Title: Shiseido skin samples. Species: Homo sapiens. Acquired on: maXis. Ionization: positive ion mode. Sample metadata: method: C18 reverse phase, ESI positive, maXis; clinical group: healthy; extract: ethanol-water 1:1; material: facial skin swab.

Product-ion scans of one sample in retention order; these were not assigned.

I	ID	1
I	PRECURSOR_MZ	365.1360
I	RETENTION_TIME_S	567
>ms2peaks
* (184.890,134)
* (214.041,231)
* (254.004,356)
* (363.194,234)
* (365.141,1000)

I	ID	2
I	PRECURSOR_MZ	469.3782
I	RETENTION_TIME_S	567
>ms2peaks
* (157.107,99)
* (162.908,102)
* (201.163,48)
* (208.924,158)
* (270.968,105)
* (271.052,166)
* (283.212,164)
* (285.817,88)
* (391.663,51)
* (453.309,48)
* (453.342,67)
* (469.378,1000)

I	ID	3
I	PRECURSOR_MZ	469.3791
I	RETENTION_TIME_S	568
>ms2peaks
* (80.945,208)
* (115.113,129)
* (117.094,188)
* (266.948,120)
* (278.090,25)
* (284.834,93)
* (287.180,208)
* (289.180,175)
* (303.072,115)
* (346.133,44)
* (405.989,95)
* (463.418,76)
* (467.363,142)
* (469.378,1000)

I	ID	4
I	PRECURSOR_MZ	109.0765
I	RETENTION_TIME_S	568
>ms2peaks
* (109.076,1000)
* (109.100,158)

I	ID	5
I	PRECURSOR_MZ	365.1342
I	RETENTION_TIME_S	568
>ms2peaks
* (195.129,1000)
* (229.059,338)
* (233.024,564)
* (302.223,639)
* (324.366,646)
* (329.221,391)

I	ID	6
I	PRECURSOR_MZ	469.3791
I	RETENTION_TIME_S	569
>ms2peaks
* (104.967,56)
* (107.963,127)
* (132.994,96)
* (162.908,127)
* (243.214,100)
* (287.173,163)
* (288.171,142)
* (311.917,60)
* (363.784,96)
* (469.380,1000)

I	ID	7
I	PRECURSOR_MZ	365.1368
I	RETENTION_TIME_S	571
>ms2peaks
* (91.074,140)
* (113.060,153)
* (151.098,100)
* (170.028,153)
* (180.871,163)
* (190.908,138)
* (294.098,122)
* (303.261,93)
* (322.979,153)
* (347.317,318)
* (365.136,1000)

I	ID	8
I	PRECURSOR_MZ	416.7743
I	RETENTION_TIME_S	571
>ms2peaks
* (160.064,1000)
* (203.019,870)
* (221.088,844)
* (248.861,623)
* (278.193,987)
* (291.121,883)
* (414.417,571)
* (415.272,299)

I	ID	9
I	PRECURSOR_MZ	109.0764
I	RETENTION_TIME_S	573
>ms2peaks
* (108.076,108)
* (108.604,59)
* (108.823,23)
* (109.076,1000)

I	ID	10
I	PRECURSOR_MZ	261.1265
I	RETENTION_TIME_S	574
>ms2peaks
* (90.974,178)
* (169.085,134)
* (217.092,196)
* (220.869,183)
* (229.887,109)
* (261.129,1000)

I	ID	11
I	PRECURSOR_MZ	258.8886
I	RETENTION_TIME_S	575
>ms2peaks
* (90.976,1000)
* (150.099,291)
* (190.969,351)
* (217.123,48)
* (247.899,207)
* (257.132,235)
* (257.172,466)

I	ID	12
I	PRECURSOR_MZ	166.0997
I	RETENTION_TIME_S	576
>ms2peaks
* (94.945,125)
* (124.088,887)
* (126.125,1000)

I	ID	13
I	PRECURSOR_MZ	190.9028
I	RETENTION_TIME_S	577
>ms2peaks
* (109.093,690)
* (167.970,1000)
* (173.069,690)
* (190.901,922)

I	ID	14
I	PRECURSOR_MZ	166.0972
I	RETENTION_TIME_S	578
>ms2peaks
* (124.088,1000)
* (125.049,693)
* (149.084,564)

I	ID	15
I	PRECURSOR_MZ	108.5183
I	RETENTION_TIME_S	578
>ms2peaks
* (99.509,1000)

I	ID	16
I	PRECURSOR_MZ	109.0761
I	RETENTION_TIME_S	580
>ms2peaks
* (100.511,240)
* (109.075,1000)

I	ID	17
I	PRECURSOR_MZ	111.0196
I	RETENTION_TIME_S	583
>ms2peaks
* (108.520,1000)

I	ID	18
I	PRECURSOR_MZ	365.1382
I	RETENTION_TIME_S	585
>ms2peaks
* (158.955,25)
* (181.123,192)
* (227.968,108)
* (296.077,125)
* (331.189,127)
* (346.217,142)
* (347.310,167)
* (365.136,1000)

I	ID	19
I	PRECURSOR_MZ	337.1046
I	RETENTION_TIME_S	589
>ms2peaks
* (203.178,58)
* (218.920,41)
* (231.088,75)
* (268.967,79)
* (319.276,72)
* (337.103,1000)

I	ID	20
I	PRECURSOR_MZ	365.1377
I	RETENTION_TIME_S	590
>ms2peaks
* (129.091,220)
* (208.897,247)
* (251.115,53)
* (274.923,134)
* (347.308,35)
* (362.949,207)
* (363.229,162)
* (365.136,1000)

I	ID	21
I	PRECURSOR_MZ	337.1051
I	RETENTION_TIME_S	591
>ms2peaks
* (101.064,175)
* (132.984,73)
* (151.099,287)
* (267.170,65)
* (271.010,97)
* (318.209,18)
* (335.152,129)
* (337.101,1000)

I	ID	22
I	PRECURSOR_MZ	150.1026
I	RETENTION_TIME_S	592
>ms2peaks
* (82.947,1000)
* (110.071,467)
* (122.071,393)

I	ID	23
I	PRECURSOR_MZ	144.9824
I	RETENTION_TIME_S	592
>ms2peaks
* (103.956,271)
* (121.967,1000)
* (144.981,711)

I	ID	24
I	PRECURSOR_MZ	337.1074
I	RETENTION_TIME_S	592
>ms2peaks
* (101.061,123)
* (125.129,125)
* (133.095,122)
* (268.859,98)
* (279.157,65)
* (319.281,93)
* (337.103,1000)

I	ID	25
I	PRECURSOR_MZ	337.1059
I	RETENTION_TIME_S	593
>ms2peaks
* (135.002,86)
* (138.902,72)
* (184.888,54)
* (213.081,77)
* (228.117,49)
* (293.827,21)
* (319.277,50)
* (321.214,50)
* (337.101,1000)

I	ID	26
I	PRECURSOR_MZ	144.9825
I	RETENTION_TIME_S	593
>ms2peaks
* (103.954,163)
* (121.967,1000)
* (121.999,105)
* (123.966,125)
* (131.963,135)
* (144.980,968)

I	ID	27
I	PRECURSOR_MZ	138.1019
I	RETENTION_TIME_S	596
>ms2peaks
* (97.074,166)
* (138.100,1000)

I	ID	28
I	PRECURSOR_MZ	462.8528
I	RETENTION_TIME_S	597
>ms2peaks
* (149.941,210)
* (158.965,825)
* (174.951,228)
* (176.972,141)
* (200.952,90)
* (226.951,1000)
* (240.919,117)
* (289.793,172)
* (294.942,109)
* (326.885,175)
* (343.060,241)
* (397.156,154)
* (418.989,164)
* (460.257,117)

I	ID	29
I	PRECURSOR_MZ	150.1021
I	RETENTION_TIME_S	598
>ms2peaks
* (109.077,98)
* (110.064,186)
* (118.963,83)
* (124.093,94)
* (131.950,82)
* (132.967,149)
* (134.070,101)
* (150.105,1000)

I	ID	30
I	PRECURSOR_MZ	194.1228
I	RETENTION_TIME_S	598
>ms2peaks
* (85.074,1000)
* (111.091,867)
* (114.982,522)
* (151.093,513)
* (152.078,796)
* (152.112,752)
* (153.939,496)
* (170.960,778)
* (176.091,708)

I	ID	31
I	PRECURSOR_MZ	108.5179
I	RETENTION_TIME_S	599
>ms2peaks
* (77.999,386)
* (79.021,326)
* (87.006,699)
* (88.025,390)
* (91.006,365)
* (95.012,432)
* (96.013,439)
* (97.010,316)
* (97.028,526)
* (98.016,909)
* (100.019,699)
* (100.955,347)
* (101.012,769)
* (106.016,1000)

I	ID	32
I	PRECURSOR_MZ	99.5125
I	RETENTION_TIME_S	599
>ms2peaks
* (74.940,118)
* (78.997,131)
* (79.017,156)
* (79.053,119)
* (82.014,132)
* (87.000,93)
* (88.004,319)
* (88.024,1000)
* (89.004,154)
* (96.012,144)
* (97.011,724)
* (97.029,876)
* (98.006,364)

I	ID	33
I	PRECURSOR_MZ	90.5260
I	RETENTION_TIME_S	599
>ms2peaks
* (79.018,751)
* (81.522,136)
* (88.024,1000)
* (90.525,70)

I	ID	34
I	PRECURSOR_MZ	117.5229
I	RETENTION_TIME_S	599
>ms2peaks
* (98.961,522)
* (99.946,587)
* (100.026,1000)
* (106.018,159)
* (107.014,348)
* (113.964,543)
* (114.960,464)

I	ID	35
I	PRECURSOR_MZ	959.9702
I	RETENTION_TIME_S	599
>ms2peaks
* (110.073,106)
* (133.085,46)
* (248.074,51)
* (280.964,65)
* (304.815,51)
* (418.174,97)
* (705.305,87)
* (818.041,77)
* (870.585,42)
* (891.569,53)
* (896.531,71)
* (900.578,50)
* (903.643,53)
* (959.965,1000)

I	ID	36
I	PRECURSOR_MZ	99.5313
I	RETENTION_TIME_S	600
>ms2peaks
* (74.962,56)
* (76.930,48)
* (77.999,51)
* (79.019,259)
* (80.992,32)
* (82.024,48)
* (87.005,316)
* (88.004,179)
* (88.024,928)
* (91.027,67)
* (96.010,59)
* (97.005,146)
* (97.029,1000)
* (98.010,59)

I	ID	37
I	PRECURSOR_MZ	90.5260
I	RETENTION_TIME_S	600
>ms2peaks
* (79.018,102)
* (88.023,1000)

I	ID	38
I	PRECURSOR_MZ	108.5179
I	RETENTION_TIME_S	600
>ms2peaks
* (77.997,240)
* (87.006,1000)
* (88.001,229)
* (88.023,254)
* (89.962,229)
* (90.949,501)
* (91.027,294)
* (95.035,301)
* (96.009,223)
* (97.011,147)
* (97.027,203)
* (97.992,296)
* (98.966,151)
* (99.948,245)

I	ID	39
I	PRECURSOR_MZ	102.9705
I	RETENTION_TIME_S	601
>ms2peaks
* (84.960,1000)
* (88.022,339)
* (91.027,64)
* (97.028,541)
* (101.024,77)
* (102.972,168)
